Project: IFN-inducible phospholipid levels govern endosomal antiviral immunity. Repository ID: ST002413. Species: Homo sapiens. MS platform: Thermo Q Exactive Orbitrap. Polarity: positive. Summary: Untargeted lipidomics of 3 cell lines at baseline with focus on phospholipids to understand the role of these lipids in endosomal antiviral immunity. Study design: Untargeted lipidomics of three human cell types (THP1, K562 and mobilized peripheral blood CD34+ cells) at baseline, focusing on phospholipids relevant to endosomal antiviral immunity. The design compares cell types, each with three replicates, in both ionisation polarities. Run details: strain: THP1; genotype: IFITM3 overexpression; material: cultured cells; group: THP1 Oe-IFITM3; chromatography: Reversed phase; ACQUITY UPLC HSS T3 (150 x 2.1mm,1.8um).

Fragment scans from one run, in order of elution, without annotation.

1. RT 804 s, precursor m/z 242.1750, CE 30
strong (>30%): 59.0613 102.1282 138.0003 138.9846 139.9972 140.9814 141.9961 142.9799 156.0110 158.0079 160.0065 182.0079 184.0066
medium (5-30%): 98.9760 159.0090 180.0107 180.9948 182.9918 184.9907 197.0375 199.0336 201.0330

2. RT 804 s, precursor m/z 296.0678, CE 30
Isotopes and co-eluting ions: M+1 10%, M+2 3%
strong (>30%): 59.0613 133.0044 133.9886 157.0044 174.0308 192.0418
medium (5-30%): 81.0431 115.9783 132.0068 132.9911 151.0151 151.9991 153.9670 173.0326 175.0155 175.0280 191.0432 194.0257 194.9939 195.9886 238.0136 256.0239

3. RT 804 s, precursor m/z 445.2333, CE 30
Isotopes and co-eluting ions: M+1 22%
strong (>30%): 59.0613
medium (5-30%): 58.0659 88.1127 149.0228 176.8061

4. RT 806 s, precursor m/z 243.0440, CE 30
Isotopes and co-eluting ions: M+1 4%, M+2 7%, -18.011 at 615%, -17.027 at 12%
strong (>30%): 139.9973 140.9814 141.9961 142.9800 158.0079 160.0067 182.0080 184.0069 199.0345 201.0331
medium (5-30%): 59.0613 98.9758 122.9897 139.9687 140.9982 159.0089 163.9972 165.9960 181.0239 182.9919 183.0230 184.9906

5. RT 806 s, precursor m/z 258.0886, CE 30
strong (>30%): 59.0613 98.9758 116.9862 158.9725 174.0310 176.9830 192.0417
medium (5-30%): 81.0431 114.9828 133.0046 133.9886 134.9964 140.0024 151.0147 153.9673 157.0048 158.0124 175.0150 175.9853 176.0224 177.0435 194.9925

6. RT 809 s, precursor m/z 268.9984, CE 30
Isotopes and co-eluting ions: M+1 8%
strong (>30%): 104.9928
medium (5-30%): 59.0612 62.9826 117.1390 185.9749 186.9949 210.0080
weak (<5%): 107.9672 165.9655 167.9646

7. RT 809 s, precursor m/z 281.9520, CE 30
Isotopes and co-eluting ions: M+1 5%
strong (>30%): 98.9758 104.9928 116.9862 176.9829
medium (5-30%): 102.9690 114.9827 117.1388 119.9791 134.9966 135.9564 139.9683 153.9672 158.9731 159.0328 163.9687 177.0184 177.0431 177.9801 181.9789 195.0538 195.9893 199.9898

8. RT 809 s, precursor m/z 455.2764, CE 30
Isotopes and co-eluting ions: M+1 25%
strong (>30%): 92.0768 100.1126 104.9927
medium (5-30%): 86.0974 128.9537 164.0230 182.8762

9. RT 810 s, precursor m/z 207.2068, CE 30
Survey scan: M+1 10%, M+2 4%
strong (>30%): 104.1074
medium (5-30%): 105.1107

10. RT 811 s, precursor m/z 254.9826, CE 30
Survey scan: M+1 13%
strong (>30%): 104.9929 140.1050
medium (5-30%): 57.0710 62.9825 128.9536 157.8378 172.8054 193.9950

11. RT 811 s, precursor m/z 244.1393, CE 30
strong (>30%): 98.9759 104.9927 119.0191 161.0658 164.9203
medium (5-30%): 62.9826 78.9563 80.9486 101.0089 116.9861 137.0292 139.9680 141.9651 142.0348 158.0128 160.0453 163.0631 179.0763 184.8894 185.9755 199.9907 204.9130

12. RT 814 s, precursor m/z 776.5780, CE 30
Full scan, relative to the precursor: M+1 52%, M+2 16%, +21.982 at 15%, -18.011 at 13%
strong (>30%): 57.0346 57.0708 71.0864 85.1019 128.9535 184.0737 198.8250 293.3533 298.3427 346.3760 591.5325

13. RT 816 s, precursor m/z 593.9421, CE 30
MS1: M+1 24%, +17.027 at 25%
strong (>30%): 58.8945 66.9961 128.9536 227.1555 296.2048 492.8822

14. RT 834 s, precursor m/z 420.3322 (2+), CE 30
strong (>30%): 116.2542 144.5350 171.1377 192.2148 671.3274
medium (5-30%): 61.3279 63.6515 89.1361 100.6496 161.9353 164.7983 221.4947 235.0960

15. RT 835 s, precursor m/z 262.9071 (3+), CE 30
strong (>30%): 132.1385 164.9303
medium (5-30%): 77.1678 88.1128 88.5867 95.5001 118.1226 133.1427 142.9482 146.1539 191.0297 215.1294 239.6922 244.8945 252.2329 261.1317 264.6211 272.9699 284.7826 292.8200 721.3773
weak (<5%): 56.4705

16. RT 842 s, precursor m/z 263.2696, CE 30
strong (>30%): 132.1385 164.9304
medium (5-30%): 105.8859 133.1424 139.8819 142.9479 146.1538 217.1709 261.1301

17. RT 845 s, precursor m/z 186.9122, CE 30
strong (>30%): 86.0971 104.9929 124.1122 125.1074 142.9484 170.1538 184.0739 184.1703 185.1646 186.9117
medium (5-30%): 93.0702 184.1886

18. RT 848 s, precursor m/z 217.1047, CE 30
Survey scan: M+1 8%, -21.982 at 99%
strong (>30%): 114.0918 155.1180 215.1765 217.1047

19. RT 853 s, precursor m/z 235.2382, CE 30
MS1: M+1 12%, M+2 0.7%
strong (>30%): 118.1229
medium (5-30%): 119.1263 132.1382
weak (<5%): 118.0867

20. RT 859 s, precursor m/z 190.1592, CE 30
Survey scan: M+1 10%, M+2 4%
strong (>30%): 149.0234 170.1539 190.1586
medium (5-30%): 81.0705 86.0971

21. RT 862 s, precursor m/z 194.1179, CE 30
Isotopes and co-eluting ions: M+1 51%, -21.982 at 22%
strong (>30%): 89.0604 135.0446 155.1542 194.1171
medium (5-30%): 58.0660 92.0779 132.1712 133.0864 191.1542 192.1755

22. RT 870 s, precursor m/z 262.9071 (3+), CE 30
strong (>30%): 132.1385 164.9302
medium (5-30%): 98.9758 102.9262 104.9933 116.9863 142.9481 146.1540 147.9554 160.0451 176.9828 183.1389 244.8969 261.1305

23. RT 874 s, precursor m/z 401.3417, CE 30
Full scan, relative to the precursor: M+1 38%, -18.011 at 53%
strong (>30%): 71.0863 82.9237 104.0284 129.0552 129.1597 131.9852 351.7488

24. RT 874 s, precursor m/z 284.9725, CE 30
strong (>30%): 92.0768 164.9300 236.1787 243.9908 263.0264

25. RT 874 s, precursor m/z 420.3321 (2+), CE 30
strong (>30%): 171.1380
medium (5-30%): 71.3388 74.4985 93.0218 96.3889 118.9723 172.1400 223.6966 481.2702 518.5532 728.8155

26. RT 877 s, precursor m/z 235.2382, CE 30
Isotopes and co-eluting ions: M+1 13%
strong (>30%): 118.1229
medium (5-30%): 119.1261 132.1382

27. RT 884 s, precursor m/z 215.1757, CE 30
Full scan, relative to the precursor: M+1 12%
strong (>30%): 98.9757 114.0913 116.9865 171.1577 175.9856 176.9826 193.9957 194.9937 215.1753
medium (5-30%): 58.9482 97.0467 187.2202

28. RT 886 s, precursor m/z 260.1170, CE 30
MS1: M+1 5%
strong (>30%): 98.9758 116.9863 164.9306
medium (5-30%): 134.9967 140.0014 158.0120 158.9725 160.0455 176.0232 176.9825 177.0430 194.9935
weak (<5%): 104.9929 177.9788 219.2676

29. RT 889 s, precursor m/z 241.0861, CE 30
strong (>30%): 98.9759 116.9862
medium (5-30%): 59.0500 103.0756 134.9968 140.0020 142.0354 158.0126 158.9724 160.0455 175.9852 176.0229 176.9828 177.9806 178.0564
weak (<5%): 89.0605 114.9827

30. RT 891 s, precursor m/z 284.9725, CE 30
strong (>30%): 51.0614 52.0142 54.0126 55.9882 82.0034 89.0601 120.9660 164.9305 169.1490 190.1140 216.1601 242.9115
